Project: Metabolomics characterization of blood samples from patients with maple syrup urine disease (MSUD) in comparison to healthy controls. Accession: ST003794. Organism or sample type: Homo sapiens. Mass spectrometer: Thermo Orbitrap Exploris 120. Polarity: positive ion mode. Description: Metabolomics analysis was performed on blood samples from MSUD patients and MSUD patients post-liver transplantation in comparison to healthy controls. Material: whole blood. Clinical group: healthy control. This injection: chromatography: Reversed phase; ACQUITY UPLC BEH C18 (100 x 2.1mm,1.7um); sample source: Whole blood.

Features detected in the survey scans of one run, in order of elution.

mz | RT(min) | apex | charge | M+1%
715.7946 | 1.58 | 3.6e5 | - | -
78.8662 | 1.58 | 3.6e5 | - | -
240.1806 | 1.58 | 3.3e5 | - | -
192.1382 | 1.58 | 3.2e5 | - | -
107.0493 | 1.58 | 3.2e5 | - | -
482.2723 | 1.58 | 3.1e5 | - | -
450.7610 | 1.58 | 3.0e5 | - | -
78.9139 | 1.58 | 3.0e5 | - | -
236.1280 | 1.58 | 2.4e5 | - | -
252.1231 | 1.58 | 2.2e5 | - | -
326.2073 | 1.58 | 1.7e5 | - | -
830.7555 | 1.59 | 1.5e6 | 3 | 79
712.5067 | 1.59 | 1.4e6 | - | -
712.0769 | 1.59 | 1.3e6 | - | -
830.5887 | 1.59 | 1.2e6 | 3 | 119
192.0655 | 1.59 | 1.1e6 | - | -
217.1047 | 1.59 | 9.3e5 | - | -
623.4436 | 1.59 | 6.0e5 | - | -
213.0983 | 1.59 | 5.9e5 | - | -
623.1932 | 1.59 | 5.6e5 | - | -
830.4220 | 1.59 | 5.5e5 | - | -
220.1180 | 1.59 | 5.4e5 | - | -
407.7151 | 1.59 | 5.4e5 | 3 | 59
255.1340 | 1.59 | 5.3e5 | - | -
425.1667 | 1.59 | 5.3e5 | - | -
461.0120 | 1.59 | 5.1e5 | 2 | 66
712.7928 | 1.59 | 4.8e5 | - | -
219.1346 | 1.59 | 4.7e5 | - | -
237.1234 | 1.59 | 4.7e5 | - | -
489.0569 | 1.59 | 4.5e5 | - | -
711.9336 | 1.59 | 4.3e5 | - | -
283.6685 | 1.59 | 4.1e5 | - | -
231.0839 | 1.59 | 3.8e5 | - | -
253.1182 | 1.59 | 3.6e5 | - | -
361.1717 | 1.59 | 2.8e5 | - | -
384.1781 | 1.59 | 2.8e5 | - | -
244.6632 | 1.59 | 2.7e5 | - | -
832.0898 | 1.59 | 2.7e5 | 3 | 81
489.2569 | 1.59 | 2.5e5 | - | -
216.1231 | 1.59 | 2.3e5 | - | -
464.1697 | 1.59 | 2.0e5 | - | -
233.1496 | 1.59 | 1.3e6 | - | -
342.1312 | 1.59 | 8.2e5 | - | -
315.1339 | 1.59 | 4.5e5 | - | -
81.5206 | 1.59 | 4.4e5 | - | -
429.1442 | 1.59 | 4.2e5 | - | -
144.1020 | 1.59 | 3.4e5 | - | -
222.1124 | 1.59 | 1.9e5 | - | -
392.1486 | 1.60 | 1.0e6 | - | -
261.1309 | 1.60 | 7.1e5 | - | -
82.5371 | 1.60 | 5.9e5 | - | -
256.1755 | 1.60 | 5.7e5 | - | -
380.6174 | 1.60 | 5.4e5 | - | -
415.2550 | 1.60 | 5.2e5 | - | -
284.2066 | 1.60 | 4.8e5 | - | -
296.1493 | 1.60 | 3.5e5 | - | -
275.1101 | 1.60 | 3.2e5 | - | -
170.0812 | 1.60 | 1.0e6 | - | -
276.1805 | 1.60 | 8.7e5 | - | -
420.1435 | 1.60 | 8.0e5 | - | -
100.0759 | 1.60 | 7.3e5 | - | -
100.0114 | 1.60 | 7.1e5 | - | -
146.1176 | 1.60 | 6.3e5 | - | -
318.1659 | 1.60 | 6.3e5 | - | -
598.7989 | 1.60 | 3.7e5 | 2 | 72
560.2177 | 1.60 | 3.0e5 | - | -
199.9880 | 1.60 | 2.8e5 | - | -
261.1445 | 1.61 | 1.3e6 | - | -
159.0917 | 1.61 | 1.3e6 | - | -
300.2016 | 1.61 | 8.6e5 | - | -
146.0601 | 1.61 | 8.4e5 | - | -
206.0943 | 1.61 | 6.4e5 | - | -
283.1750 | 1.61 | 5.9e5 | - | -
487.1493 | 1.61 | 5.9e5 | - | -
855.9687 | 1.61 | 4.9e5 | - | -
170.0600 | 1.61 | 4.5e5 | - | -
477.2707 | 1.61 | 3.9e5 | - | -
558.2019 | 1.61 | 3.6e5 | - | -
476.1699 | 1.61 | 3.2e5 | - | -
113.9639 | 1.61 | 3.1e5 | - | -
267.1340 | 1.61 | 3.0e5 | - | -
182.0691 | 1.61 | 2.9e5 | - | -
612.9099 | 1.61 | 1.3e6 | - | -
780.1572 | 1.61 | 1.2e6 | - | -
612.6235 | 1.61 | 9.9e5 | - | -
659.4400 | 1.61 | 9.0e5 | - | -
777.8807 | 1.61 | 7.6e5 | - | -
769.0604 | 1.61 | 7.3e5 | - | -
933.2371 | 1.61 | 5.8e5 | - | -
709.8079 | 1.61 | 5.4e5 | - | -
846.0658 | 1.61 | 5.1e5 | - | -
855.7682 | 1.61 | 4.7e5 | - | -
769.5166 | 1.61 | 4.3e5 | - | -
244.1544 | 1.61 | 4.2e5 | - | -
695.9601 | 1.61 | 4.1e5 | - | -
388.7754 | 1.61 | 2.5e5 | - | -
245.1861 | 1.61 | 1.4e6 | - | -
612.7668 | 1.61 | 1.3e6 | - | -
714.3097 | 1.61 | 1.3e6 | 1 | 56
705.0562 | 1.61 | 1.2e6 | 3 | 95
